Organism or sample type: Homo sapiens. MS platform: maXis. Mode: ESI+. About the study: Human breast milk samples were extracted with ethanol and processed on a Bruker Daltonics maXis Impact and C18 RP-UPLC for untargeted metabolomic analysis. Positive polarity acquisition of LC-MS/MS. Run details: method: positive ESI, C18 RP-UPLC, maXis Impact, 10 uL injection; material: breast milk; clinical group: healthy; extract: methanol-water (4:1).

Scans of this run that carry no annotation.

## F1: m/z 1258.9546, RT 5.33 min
mz <- c(101.0710, 183.1481, 198.1209, 199.1435, 207.1130, 211.1443, 226.1163, 239.1172, 268.1676, 323.1692, 354.1760, 363.1686, 367.2277, 408.2594, 410.2379, 422.2332, 436.2522, 453.2347, 480.3144, 566.3293, 624.3658, 862.4819, 911.4991, 912.5098, 1059.6166, 1075.5503, 1143.6517, 1144.6382)
intensity <- c(32, 31, 24, 19, 24, 46, 100, 23, 23, 21, 21, 20, 29, 33, 27, 17, 31, 18, 22, 17, 24, 18, 22, 21, 34, 16, 19, 28)

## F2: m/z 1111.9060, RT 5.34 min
mz <- c(115.0879, 169.1340, 183.1497, 197.1273, 198.1256, 211.1429, 212.1443, 226.1184, 245.1278, 261.1223, 268.1664, 282.1810, 318.1421, 323.1696, 354.1736, 363.1705, 410.2395, 426.2287, 436.2552, 453.2423, 511.2824, 566.3201, 598.2988, 624.3741, 677.3928, 785.4583, 911.4956, 1059.6167)
intensity <- c(16, 24, 34, 12, 15, 36, 16, 100, 15, 12, 15, 14, 13, 30, 28, 13, 20, 16, 30, 33, 14, 12, 14, 17, 12, 12, 12, 13)

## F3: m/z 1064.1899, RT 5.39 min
mz <- c(110.0724, 115.0839, 159.0888, 169.0948, 169.1359, 183.1498, 197.1266, 211.1447, 226.1190, 257.1317, 261.1273, 282.1847, 323.1718, 339.1934, 363.1650, 379.1733, 408.2661, 437.2499, 453.2468, 511.2904, 533.2972, 566.3256, 598.2974, 624.3634, 697.3638, 729.4092, 862.4933, 889.5231)
intensity <- c(43, 16, 13, 14, 15, 47, 15, 65, 100, 19, 15, 13, 27, 17, 14, 13, 14, 14, 25, 27, 18, 19, 19, 21, 15, 20, 15, 20)

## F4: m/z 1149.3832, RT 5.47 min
mz <- c(169.1342, 183.1485, 198.1215, 203.1207, 211.1449, 226.1171, 229.1344, 257.1266, 260.1047, 323.1722, 327.1646, 339.2023, 354.1828, 397.2201, 410.2362, 436.2577, 507.2211, 511.2851, 598.3011, 615.3547, 624.3690, 663.4233, 729.4104, 905.4814, 946.5504, 1060.6189, 1143.6466, 1144.6458)
intensity <- c(18, 66, 15, 22, 37, 100, 40, 18, 13, 34, 21, 19, 20, 18, 17, 35, 20, 30, 35, 13, 23, 17, 13, 22, 15, 15, 17, 20)

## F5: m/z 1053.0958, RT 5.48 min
mz <- c(169.1348, 183.1513, 198.1282, 203.1237, 205.1178, 211.1475, 226.1177, 226.1478, 227.1213, 229.1354, 231.1135, 257.1233, 282.1842, 323.1672, 326.1830, 397.2191, 410.2335, 436.2528, 453.2502, 507.2217, 511.2887, 550.3283, 565.3126, 598.2969, 624.3723, 697.3706, 729.4026, 946.5295)
intensity <- c(21, 35, 30, 24, 27, 39, 100, 17, 20, 15, 14, 14, 25, 22, 16, 15, 17, 32, 22, 20, 26, 15, 14, 19, 35, 16, 15, 14)

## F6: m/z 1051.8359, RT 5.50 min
mz <- c(101.0690, 110.0698, 169.1334, 183.1491, 197.1249, 203.1267, 211.1442, 226.1181, 226.1499, 240.0969, 257.1310, 282.1804, 323.1737, 327.1635, 354.1793, 362.2121, 426.2335, 436.2561, 440.2513, 453.2455, 511.2834, 572.3206, 572.8250, 598.2964, 624.3638, 625.3766, 663.4308, 946.5370)
intensity <- c(14, 12, 20, 45, 28, 17, 37, 100, 14, 12, 14, 14, 18, 17, 17, 12, 14, 35, 12, 21, 14, 17, 12, 14, 19, 15, 14, 12)

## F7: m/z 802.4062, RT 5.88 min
mz <- c(172.9396, 182.9450, 184.0770, 220.0385, 242.1999, 252.1063, 252.9815, 297.1799, 337.2014, 337.2727, 338.2758, 339.2818, 341.0817, 345.0509, 347.0774, 366.1548, 403.1198, 430.2349, 466.1327, 470.0468, 481.8889, 508.1108, 525.6283, 547.2231, 556.3052, 566.1277, 585.9699, 628.7867)
intensity <- c(6, 6, 7, 33, 6, 8, 5, 5, 6, 100, 22, 9, 5, 5, 5, 6, 5, 6, 6, 5, 5, 5, 6, 5, 15, 5, 7, 5)

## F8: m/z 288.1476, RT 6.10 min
mz <- c(98.9898, 107.0464, 111.0511, 111.0802, 127.0352, 133.0305, 153.0482, 158.0920, 176.0813, 183.0170, 188.1048, 211.0997, 212.1034, 229.1103, 230.1092, 241.0457, 247.1217, 248.1263, 254.9527, 265.1314, 265.2344, 266.1387, 283.1447)
intensity <- c(2, 2, 2, 2, 2, 2, 2, 2, 2, 2, 2, 30, 3, 15, 2, 2, 46, 12, 2, 100, 3, 6, 9)

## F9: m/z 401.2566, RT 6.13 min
mz <- c(211.0982, 213.1327, 229.0724, 229.1124, 247.1214, 248.1259, 249.1528, 265.1316, 266.1342, 267.1400, 283.1430)
intensity <- c(10, 2, 2, 25, 55, 3, 8, 100, 13, 2, 12)

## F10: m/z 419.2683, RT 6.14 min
mz <- c(211.0996, 229.1110, 230.1133, 247.1203, 248.1261, 265.1314, 266.1374, 267.1387, 283.1425, 401.2691, 419.2655)
intensity <- c(13, 23, 3, 66, 6, 100, 6, 3, 11, 2, 4)

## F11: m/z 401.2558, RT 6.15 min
mz <- c(116.9557, 136.9306, 203.0594, 211.0729, 211.1008, 212.1059, 216.0503, 229.1128, 246.0813, 247.1207, 247.1612, 248.1271, 249.1519, 250.0292, 265.0936, 265.1320, 265.1862, 266.1325, 267.1327, 270.1337, 283.1424, 307.1366, 309.1589, 316.9487, 325.1646, 359.2426, 371.0081, 385.2765)
intensity <- c(3, 3, 3, 4, 13, 3, 3, 25, 3, 73, 5, 5, 10, 3, 3, 100, 4, 8, 4, 3, 13, 3, 4, 3, 4, 3, 4, 3)

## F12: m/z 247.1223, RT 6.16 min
mz <- c(84.9641, 106.9854, 107.0531, 118.9883, 133.1225, 150.9784, 153.0031, 161.0184, 161.1189, 165.0074, 188.9743, 189.1126, 203.0697, 206.9778, 207.1124, 211.1029, 229.0750, 229.1099, 231.0519, 247.1212)
intensity <- c(15, 8, 9, 6, 9, 6, 7, 8, 8, 11, 7, 9, 9, 9, 8, 22, 10, 41, 7, 100)

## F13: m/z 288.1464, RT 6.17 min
mz <- c(77.0419, 91.0548, 110.9760, 121.0665, 123.0800, 127.0378, 147.1078, 148.9949, 158.9744, 183.0629, 187.1159, 192.0398, 194.9742, 201.1475, 211.0992, 227.2003, 229.1106, 230.1097, 233.1102, 247.1239, 247.2791, 248.1303, 258.0091, 265.1320, 266.1307, 267.1283, 269.1252, 283.1446)
intensity <- c(5, 5, 5, 5, 5, 7, 5, 5, 4, 5, 5, 5, 5, 4, 18, 4, 17, 6, 5, 55, 5, 5, 6, 100, 11, 5, 8, 15)

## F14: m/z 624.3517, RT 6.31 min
mz <- c(234.0519, 337.2730, 393.9702, 413.9749, 455.9859, 475.9933, 477.9876, 540.0073, 541.0038, 558.0165, 622.0281)
intensity <- c(2, 5, 3, 2, 3, 4, 6, 12, 2, 5, 100)

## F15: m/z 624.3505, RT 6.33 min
mz <- c(337.2733, 393.9693, 413.9755, 415.9734, 455.9881, 475.9886, 477.9855, 540.0062, 558.0171, 622.0284)
intensity <- c(3, 3, 3, 2, 3, 3, 5, 14, 7, 100)

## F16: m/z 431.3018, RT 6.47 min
mz <- c(112.0292, 121.0335, 131.0025, 149.0120, 167.0217, 183.1703, 185.0329, 203.1100, 204.1221, 223.0476, 227.0447, 239.1341, 257.1422, 257.2120, 275.1530, 276.1561, 277.1503, 293.1599, 294.1956, 294.6946, 297.2047, 313.1711, 331.1757, 332.1820, 349.1887, 350.1927, 351.1975, 353.1914)
intensity <- c(8, 17, 45, 39, 58, 15, 12, 38, 7, 94, 7, 24, 41, 14, 100, 21, 7, 35, 31, 23, 8, 6, 63, 12, 78, 24, 7, 7)

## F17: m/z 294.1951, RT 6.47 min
mz <- c(102.9480, 103.0713, 107.0474, 112.0264, 112.9913, 128.9842, 131.0020, 132.0050, 134.9914, 149.0111, 167.0233, 169.0259, 169.0431, 185.0419, 197.0832, 202.0120, 208.0978, 209.1128, 213.9452, 223.0449, 231.0879, 239.1372, 240.1324, 257.1413, 258.2193, 275.1519, 276.1601, 277.1466)
intensity <- c(8, 6, 7, 8, 11, 6, 20, 10, 6, 8, 45, 10, 10, 7, 7, 7, 7, 7, 8, 11, 9, 15, 8, 21, 7, 100, 8, 9)

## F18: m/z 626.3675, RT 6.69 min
mz <- c(136.0746, 154.0880, 172.0946, 190.1084, 234.0496, 250.9414, 323.2172, 329.2057, 332.9577, 339.2884, 339.7338, 340.2881, 351.1848, 414.9737, 416.9697, 457.9871, 476.9838, 478.9940, 541.0092, 541.1172, 542.0057, 554.3140, 555.3199, 572.3458, 573.3401, 622.0266, 623.0309, 624.0381)
intensity <- c(10, 6, 14, 5, 10, 3, 9, 4, 3, 45, 3, 12, 4, 4, 3, 4, 3, 3, 9, 3, 6, 6, 3, 12, 4, 5, 100, 23)

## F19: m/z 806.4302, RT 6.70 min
mz <- c(122.0628, 134.0568, 140.0684, 152.0691, 157.0981, 170.0803, 188.0917, 220.0368, 294.0732, 324.0767, 341.3045, 342.3104, 350.1480, 368.1525, 464.3164, 482.3233, 542.3243, 543.3270, 560.3337, 561.3401, 562.3381, 572.3310, 590.3473, 591.3458, 608.3613, 770.4200, 788.4136, 806.4397)
intensity <- c(4, 4, 2, 6, 2, 4, 5, 5, 10, 2, 87, 19, 4, 3, 3, 4, 16, 6, 100, 23, 7, 3, 7, 5, 10, 3, 2, 2)

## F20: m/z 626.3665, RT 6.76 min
mz <- c(109.1011, 136.0742, 154.0919, 234.0584, 247.9266, 265.2458, 274.9291, 290.9433, 295.2076, 339.2874, 340.2941, 393.9822, 395.9744, 415.9691, 456.9874, 457.9884, 475.9795, 478.9929, 541.0136, 542.0189, 554.3215, 558.0098, 559.0229, 572.3400, 573.3276, 622.0251, 623.0267, 624.0340)
intensity <- c(5, 17, 4, 7, 4, 5, 5, 4, 4, 54, 5, 4, 5, 5, 6, 5, 5, 4, 16, 8, 6, 5, 7, 9, 4, 11, 100, 43)

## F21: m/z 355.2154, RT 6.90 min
mz <- c(95.0886, 125.9941, 128.9885, 135.0175, 140.1049, 140.9169, 149.1367, 167.9364, 175.0116, 188.9143, 191.1771, 195.0211, 211.1118, 215.0235, 241.9206, 243.1293, 260.9879, 319.1958, 320.1932, 327.1914, 335.1785, 335.1998, 337.2044, 337.2466, 338.2113, 339.2131, 353.1979, 355.2150)
intensity <- c(8, 5, 7, 8, 6, 6, 9, 6, 9, 6, 7, 6, 7, 8, 6, 7, 6, 29, 11, 6, 6, 9, 100, 10, 20, 8, 7, 45)

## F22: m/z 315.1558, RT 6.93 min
mz <- c(105.0366, 142.9821, 149.0234, 149.0598, 163.0208, 170.9996, 177.0017, 205.0671, 215.0950, 220.1761, 236.0762, 239.1324, 240.1422, 251.0774, 255.1005, 257.1419, 258.1529, 269.0776, 270.0854, 271.1058, 275.1522, 276.1592, 281.1496, 289.1169, 291.1252, 293.1636, 294.1676, 311.1796)
intensity <- c(3, 4, 5, 6, 4, 4, 5, 4, 4, 5, 3, 9, 4, 3, 4, 25, 4, 3, 5, 3, 100, 12, 4, 6, 8, 43, 9, 7)

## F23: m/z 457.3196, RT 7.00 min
mz <- c(239.1314, 257.1406, 258.1432, 275.1524, 276.1554, 277.1840, 293.1637, 294.1697, 311.1685)
intensity <- c(19, 23, 2, 100, 15, 7, 53, 6, 8)

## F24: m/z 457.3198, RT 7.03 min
mz <- c(239.1309, 257.1428, 258.1458, 275.1532, 276.1553, 277.1517, 277.1860, 293.1637, 294.1671, 311.1756, 457.3168)
intensity <- c(12, 24, 5, 100, 11, 2, 4, 38, 7, 3, 2)

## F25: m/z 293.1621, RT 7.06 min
mz <- c(125.0192, 133.0293, 141.0228, 161.1314, 165.0059, 185.0956, 193.0756, 202.8934, 225.1151, 227.1350, 233.0336, 239.1328, 240.1299, 241.1622, 257.1426, 258.1442, 269.8058, 275.1519, 275.2922, 276.1579, 276.2098, 293.1631)
intensity <- c(2, 3, 4, 3, 5, 2, 2, 3, 2, 3, 2, 16, 9, 2, 31, 7, 2, 100, 2, 24, 3, 40)

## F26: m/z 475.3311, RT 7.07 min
mz <- c(109.1027, 110.9742, 180.1483, 239.1348, 257.1418, 257.2910, 258.1429, 259.0558, 275.1531, 276.1554, 277.1535, 279.1473, 291.1265, 293.1645, 294.1667, 298.1639, 311.1773, 331.1877, 390.0615, 457.3141, 459.3293, 473.3508)
intensity <- c(2, 2, 2, 10, 32, 3, 4, 2, 100, 9, 3, 2, 2, 33, 7, 3, 10, 2, 2, 4, 2, 2)

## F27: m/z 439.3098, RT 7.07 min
mz <- c(109.1024, 140.0677, 178.0977, 186.9720, 189.0195, 195.0587, 233.1171, 239.1298, 257.1436, 258.1454, 275.1518, 276.1554, 277.1559, 286.9303, 293.1627, 294.1531, 298.9893, 307.1525, 311.1763, 318.9883, 321.2397, 325.7863, 333.2042, 337.2221, 351.1556, 359.1853, 364.0997, 437.1891)
intensity <- c(3, 3, 3, 3, 3, 5, 4, 8, 31, 3, 100, 10, 3, 3, 41, 3, 3, 3, 6, 3, 3, 3, 3, 5, 4, 5, 3, 3)

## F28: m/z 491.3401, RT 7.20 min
mz <- c(97.0289, 154.9425, 187.1563, 206.0441, 211.1063, 217.1256, 246.2220, 265.1487, 266.1452, 271.1625, 277.1819, 283.1576, 284.1616, 295.1482, 298.1288, 301.0880, 301.1140, 301.1678, 302.1718, 303.1895, 309.1848, 319.1805, 321.1178, 321.1969, 339.2039, 342.1790, 359.2130, 375.2321)
intensity <- c(3, 7, 3, 3, 3, 4, 4, 16, 4, 3, 3, 50, 10, 4, 3, 3, 3, 100, 25, 4, 3, 3, 3, 3, 3, 4, 3, 3)

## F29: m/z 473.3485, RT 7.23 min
mz <- c(95.0854, 109.1006, 112.0276, 121.0330, 123.1150, 131.0009, 149.0106, 167.0219, 185.0328, 211.2054, 217.1272, 223.0481, 224.0520, 226.1325, 267.1662, 268.1648, 285.1717, 285.2425, 286.1764, 303.1834, 304.1873, 321.1943, 322.2263, 322.7279, 359.2103, 360.2117, 377.2193, 378.2215)
intensity <- c(5, 8, 20, 9, 4, 17, 18, 37, 9, 8, 46, 70, 8, 8, 15, 6, 36, 14, 4, 100, 9, 16, 52, 11, 42, 8, 44, 8)

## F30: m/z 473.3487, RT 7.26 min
mz <- c(95.0874, 112.0301, 127.1461, 131.0013, 149.0089, 167.0230, 185.0328, 211.2044, 217.1249, 219.1270, 223.0495, 226.1317, 267.1646, 268.1781, 285.1722, 285.2437, 286.1804, 303.1850, 304.1868, 321.1988, 322.2218, 322.7301, 323.2250, 359.2111, 360.2124, 377.2187, 378.2310, 473.3471)
intensity <- c(6, 19, 5, 15, 22, 37, 6, 10, 58, 5, 95, 10, 11, 8, 26, 15, 6, 100, 7, 18, 37, 6, 5, 50, 9, 30, 10, 23)

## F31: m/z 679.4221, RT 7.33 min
mz <- c(184.0723, 267.1613, 279.0366, 285.1737, 303.1829, 304.1901, 305.1943, 321.1931, 322.2037, 341.1994, 342.2129, 343.2266, 357.2325, 359.2105, 360.2151, 375.2503, 376.2513, 377.1758, 377.2204, 379.1690, 395.1940, 551.3926, 569.4106, 570.4360, 587.4185, 643.4484, 644.4770, 677.4174)
intensity <- c(14, 15, 5, 25, 100, 15, 7, 19, 11, 33, 9, 7, 5, 40, 10, 13, 6, 7, 10, 11, 5, 13, 23, 5, 5, 6, 6, 7)

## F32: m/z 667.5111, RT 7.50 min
mz <- c(147.9803, 241.0230, 262.0302, 286.9834, 299.1887, 322.8480, 327.1871, 335.2404, 337.0996, 338.2065, 339.2488, 340.2475, 341.1881, 349.2186, 350.1465, 351.2498, 352.2552, 355.2180, 356.2119, 364.2948, 373.2204, 383.1886, 386.0625, 396.2348, 481.9176, 552.5369, 561.1459, 622.0262)
intensity <- c(3, 4, 3, 4, 3, 3, 3, 4, 19, 5, 28, 6, 3, 3, 4, 100, 15, 16, 4, 5, 11, 3, 3, 4, 3, 3, 4, 8)

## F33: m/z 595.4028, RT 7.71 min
mz <- c(301.2011, 317.1787, 318.1829, 319.1541, 319.1801, 335.1886, 336.1915, 337.1935, 339.1799)
intensity <- c(9, 89, 15, 2, 3, 100, 22, 2, 2)

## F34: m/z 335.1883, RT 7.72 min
mz <- c(130.9974, 132.9954, 140.9861, 144.9929, 149.0096, 153.9866, 156.9789, 156.9996, 160.9710, 165.0346, 168.9781, 170.9961, 174.9880, 185.0092, 187.0087, 189.0032, 193.0426, 201.0045, 212.9988, 223.0272, 225.0428, 281.0993, 283.1228, 317.1787, 318.1782, 319.1859, 333.1528, 335.1885)
intensity <- c(13, 7, 20, 7, 8, 8, 8, 8, 8, 8, 9, 13, 16, 7, 14, 27, 7, 9, 9, 9, 23, 14, 9, 69, 17, 11, 8, 100)

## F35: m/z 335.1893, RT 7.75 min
mz <- c(110.9734, 131.0019, 139.0028, 140.9775, 149.0088, 149.0611, 151.0061, 153.9902, 155.0056, 157.0216, 167.0145, 168.9769, 172.9851, 185.0088, 185.0463, 185.1118, 189.0069, 206.0217, 211.0284, 213.0096, 227.0491, 317.1758, 318.1860, 319.2043, 331.1412, 332.1436, 333.1469, 335.1867)
intensity <- c(12, 22, 11, 10, 12, 14, 14, 18, 11, 14, 10, 10, 9, 14, 10, 9, 15, 9, 11, 12, 14, 74, 18, 21, 10, 10, 11, 100)

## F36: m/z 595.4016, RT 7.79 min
mz <- c(111.1191, 301.1999, 313.2730, 314.2770, 317.1776, 318.1821, 319.2130, 335.1870, 336.1908, 337.1952, 353.1963)
intensity <- c(2, 5, 2, 2, 100, 12, 3, 100, 13, 4, 3)

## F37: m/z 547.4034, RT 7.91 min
mz <- c(140.0719, 150.1361, 184.0717, 293.1789, 294.1797, 311.1898, 312.1935, 313.1916, 329.2003, 330.2005, 331.2010, 352.2166, 545.3677)
intensity <- c(2, 2, 3, 25, 2, 100, 7, 3, 97, 19, 2, 3, 3)

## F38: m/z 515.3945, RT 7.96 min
mz <- c(85.0666, 95.0846, 112.0275, 131.0025, 149.0107, 167.0230, 185.0364, 203.1363, 223.0479, 231.1433, 240.1483, 295.1949, 296.1952, 313.2059, 313.2744, 314.2090, 331.2126, 332.2137, 349.2252, 350.2596, 350.7619, 351.2546, 352.2794, 353.2653, 387.2410, 388.2376, 405.2536, 406.2573)
intensity <- c(4, 5, 18, 20, 13, 20, 6, 4, 54, 32, 8, 16, 6, 28, 12, 5, 100, 16, 17, 46, 15, 8, 4, 5, 64, 6, 24, 5)

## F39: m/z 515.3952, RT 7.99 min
mz <- c(95.0865, 112.0280, 123.1148, 131.0023, 167.0216, 191.0189, 203.1287, 223.0463, 231.1405, 239.2355, 240.1434, 295.1987, 313.2053, 313.2808, 331.2146, 332.2214, 333.2192, 337.1028, 349.2306, 350.2557, 350.7586, 351.2595, 351.7661, 359.2570, 387.2388, 388.2436, 405.2502, 406.2515)
intensity <- c(10, 27, 8, 9, 14, 9, 9, 88, 69, 10, 8, 27, 42, 15, 100, 15, 10, 7, 16, 86, 27, 9, 9, 7, 69, 15, 29, 15)

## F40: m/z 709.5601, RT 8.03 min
mz <- c(184.0728, 321.2127, 343.1905, 353.2665, 354.2675, 355.2737, 361.2097, 377.2690, 379.2812, 380.2837)
intensity <- c(15, 2, 3, 100, 18, 3, 3, 3, 93, 19)

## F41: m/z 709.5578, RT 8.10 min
mz <- c(353.2654, 354.2692, 379.2811, 380.2850, 381.2890)
intensity <- c(38, 8, 100, 21, 2)

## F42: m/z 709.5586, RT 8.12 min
mz <- c(184.0714, 353.2657, 354.2715, 379.2814, 380.2839, 381.2896)
intensity <- c(2, 39, 9, 100, 22, 4)

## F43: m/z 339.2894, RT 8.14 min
mz <- c(128.9823, 130.9992, 132.9931, 140.9846, 142.9838, 143.0021, 146.9935, 149.0116, 153.0213, 153.9953, 156.9930, 163.0113, 164.9909, 170.9937, 171.0328, 171.9988, 172.9935, 174.9880, 176.9829, 183.0280, 185.0075, 189.0082, 191.0000, 195.0003, 203.0208, 319.1966, 320.1941, 337.2034)
intensity <- c(11, 14, 14, 19, 12, 18, 17, 13, 11, 12, 27, 13, 11, 22, 15, 11, 16, 29, 11, 12, 21, 26, 13, 12, 20, 28, 11, 100)

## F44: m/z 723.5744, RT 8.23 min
mz <- c(117.9598, 139.1060, 144.0622, 149.1397, 182.9473, 184.0756, 321.0970, 337.2015, 337.2755, 338.2723, 349.2601, 365.1252, 367.1086, 367.2816, 368.2841, 368.9919, 369.2132, 379.2807, 379.3460, 380.2850, 381.3043, 422.3142, 464.2450, 466.4073, 506.3700, 534.3203, 574.3246, 578.5261)
intensity <- c(4, 4, 4, 5, 4, 16, 6, 6, 7, 4, 4, 7, 4, 47, 15, 4, 16, 100, 5, 11, 4, 4, 4, 4, 7, 4, 4, 4)

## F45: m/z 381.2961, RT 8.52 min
mz <- c(131.0009, 132.9951, 139.0043, 140.9828, 142.9982, 149.0089, 157.0166, 163.0251, 167.0005, 167.0362, 170.9933, 172.9895, 174.9902, 176.9871, 181.0539, 183.0321, 185.0107, 187.0049, 189.0055, 191.0016, 193.0492, 199.0247, 203.0201, 207.0677, 209.0840, 213.0433, 215.0276, 223.0971)
intensity <- c(34, 14, 13, 21, 22, 24, 31, 14, 13, 38, 33, 15, 59, 27, 35, 13, 89, 42, 100, 30, 16, 41, 44, 15, 12, 14, 14, 16)

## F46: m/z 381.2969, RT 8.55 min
mz <- c(116.9837, 131.0001, 140.9841, 142.9809, 142.9995, 145.0144, 149.0102, 151.0053, 152.9966, 153.0216, 155.0149, 156.9788, 157.0146, 161.0077, 167.0349, 170.9964, 171.0327, 172.9887, 174.9886, 181.0538, 185.0117, 187.0060, 189.0055, 191.0037, 197.0542, 199.0271, 203.0209, 217.0416)
intensity <- c(15, 39, 24, 14, 19, 15, 21, 14, 13, 19, 18, 20, 16, 17, 35, 61, 23, 21, 48, 20, 88, 30, 100, 23, 15, 34, 53, 14)

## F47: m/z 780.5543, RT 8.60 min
mz <- c(124.9997, 137.1302, 146.9816, 148.9868, 164.9902, 184.0735, 240.2429, 339.2107, 421.2836, 431.0164, 441.2316, 502.3180, 565.7081, 575.5015, 576.5089, 577.5692, 597.4863, 598.4816, 598.5519, 599.4969, 599.5467, 721.4778, 721.5416, 722.4743, 722.5495, 723.5034, 724.5481, 780.5465)
intensity <- c(7, 4, 53, 5, 6, 56, 5, 4, 6, 4, 6, 4, 4, 29, 21, 4, 100, 22, 12, 9, 10, 47, 6, 23, 12, 13, 8, 74)

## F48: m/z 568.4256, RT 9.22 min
mz <- c(93.0681, 105.0681, 146.1070, 147.1178, 157.1027, 159.1158, 171.1188, 173.1304, 175.1456, 184.0743, 185.1343, 191.1413, 197.1351, 199.1470, 202.1621, 209.1293, 211.1469, 226.1693, 281.2932, 282.2775, 283.2839, 299.2988, 310.3091, 311.3147, 323.2487, 327.3318, 338.2622, 430.3387)
intensity <- c(9, 10, 14, 9, 8, 25, 13, 11, 9, 8, 10, 12, 10, 10, 9, 7, 20, 8, 19, 100, 20, 10, 78, 63, 11, 11, 14, 8)

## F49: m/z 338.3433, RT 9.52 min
mz <- c(99.0698, 109.1012, 121.1016, 135.1154, 142.1256, 153.9913, 174.0273, 174.9872, 184.0738, 254.2805, 260.8673, 296.3277, 338.3441)
intensity <- c(39, 22, 25, 22, 57, 22, 27, 25, 30, 36, 23, 22, 100)

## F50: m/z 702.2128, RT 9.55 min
mz <- c(167.0560, 184.0734, 185.0789, 223.0635, 224.0674, 225.0463, 266.9972, 281.0473, 285.0085, 297.0774, 299.0612, 300.0586, 301.0556, 339.2894, 341.0154, 355.0699, 356.0738, 357.0685, 359.0282, 360.0299, 361.0344, 371.0998, 372.1108, 373.0820, 374.0845, 429.0882, 430.0901, 431.0854)
intensity <- c(16, 100, 6, 23, 5, 10, 5, 11, 16, 6, 37, 7, 6, 8, 7, 53, 14, 6, 18, 11, 4, 16, 5, 12, 7, 10, 7, 5)

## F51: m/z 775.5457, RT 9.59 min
mz <- c(87.0812, 115.0708, 117.0879, 124.9950, 173.1233, 175.1322, 184.0740, 185.0777, 233.1799, 313.1975, 334.2379, 340.2890, 371.2363, 388.2901, 389.2515, 389.3069, 430.2826, 505.3302, 506.3422, 563.3725, 621.4084, 623.4227, 631.5704, 632.5615, 633.5735, 679.4631, 698.9557, 737.4948)
intensity <- c(9, 11, 15, 10, 9, 14, 100, 9, 8, 14, 8, 8, 8, 10, 41, 9, 8, 25, 7, 18, 13, 8, 8, 7, 8, 11, 7, 12)
